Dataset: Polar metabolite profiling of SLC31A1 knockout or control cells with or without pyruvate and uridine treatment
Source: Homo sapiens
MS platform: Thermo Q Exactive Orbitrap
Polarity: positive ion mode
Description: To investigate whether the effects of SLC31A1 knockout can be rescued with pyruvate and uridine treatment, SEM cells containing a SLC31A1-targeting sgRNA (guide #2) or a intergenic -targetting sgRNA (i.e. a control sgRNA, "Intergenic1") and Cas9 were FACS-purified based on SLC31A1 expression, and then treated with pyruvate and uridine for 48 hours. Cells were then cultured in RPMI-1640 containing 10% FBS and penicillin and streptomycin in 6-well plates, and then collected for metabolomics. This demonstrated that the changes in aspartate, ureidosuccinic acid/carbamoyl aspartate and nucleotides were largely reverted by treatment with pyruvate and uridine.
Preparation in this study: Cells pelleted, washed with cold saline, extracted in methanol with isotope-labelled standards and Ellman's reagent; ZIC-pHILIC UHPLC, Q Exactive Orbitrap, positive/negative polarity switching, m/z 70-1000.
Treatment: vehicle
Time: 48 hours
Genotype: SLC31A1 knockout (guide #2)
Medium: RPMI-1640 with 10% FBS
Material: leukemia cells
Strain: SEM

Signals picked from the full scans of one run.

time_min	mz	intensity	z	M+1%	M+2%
8.88	329.145	2.6e5	-	-	-
8.88	333.106	1.7e5	-	-	-
8.88	442.117	1.5e5	-	-	-
8.88	248.035	1.5e5	-	-	-
8.88	531.092	1.4e5	-	-	-
8.88	486.145	1.3e5	-	-	-
8.88	87.016	1.2e5	-	-	-
8.88	211.064	9.9e4	-	-	-
8.88	166.098	9.9e4	-	-	-
8.88	203.055	8.1e4	-	-	-
8.88	92.016	7.9e4	-	-	-
8.88	413.037	7.9e4	-	-	-
8.88	387.090	7.4e4	-	-	-
8.88	184.061	6.3e4	-	-	-
8.91	428.138	3.1e5	-	-	-
8.91	178.043	2.7e5	-	-	-
8.91	347.096	2.7e5	-	-	-
8.91	97.027	1.8e5	-	-	-
8.91	435.019	1.4e5	-	-	-
8.91	146.980	1.4e5	-	-	-
8.91	285.059	1.3e5	-	-	-
8.91	338.086	1.2e5	-	-	-
8.91	243.050	1.1e5	-	-	-
8.91	567.051	6.3e4	-	-	-
8.93	375.039	3.5e5	-	-	-
8.93	408.112	2.0e5	-	-	-
8.93	430.063	1.4e5	-	-	-
8.93	197.056	1.0e5	-	-	-
8.93	207.061	8.3e4	-	-	-
8.96	363.091	4.2e5	-	-	-
8.96	416.067	4.1e5	1	26	-
8.96	394.077	3.3e5	-	-	-
8.96	373.036	2.4e5	-	-	-
8.96	351.056	1.4e5	-	-	-
8.96	351.042	1.3e5	-	-	-
8.96	693.130	1.1e5	-	-	-
8.96	172.133	1.1e5	-	-	-
8.96	398.016	9.3e4	-	-	-
8.96	229.118	8.1e4	-	-	-
8.96	386.128	7.2e4	-	-	-
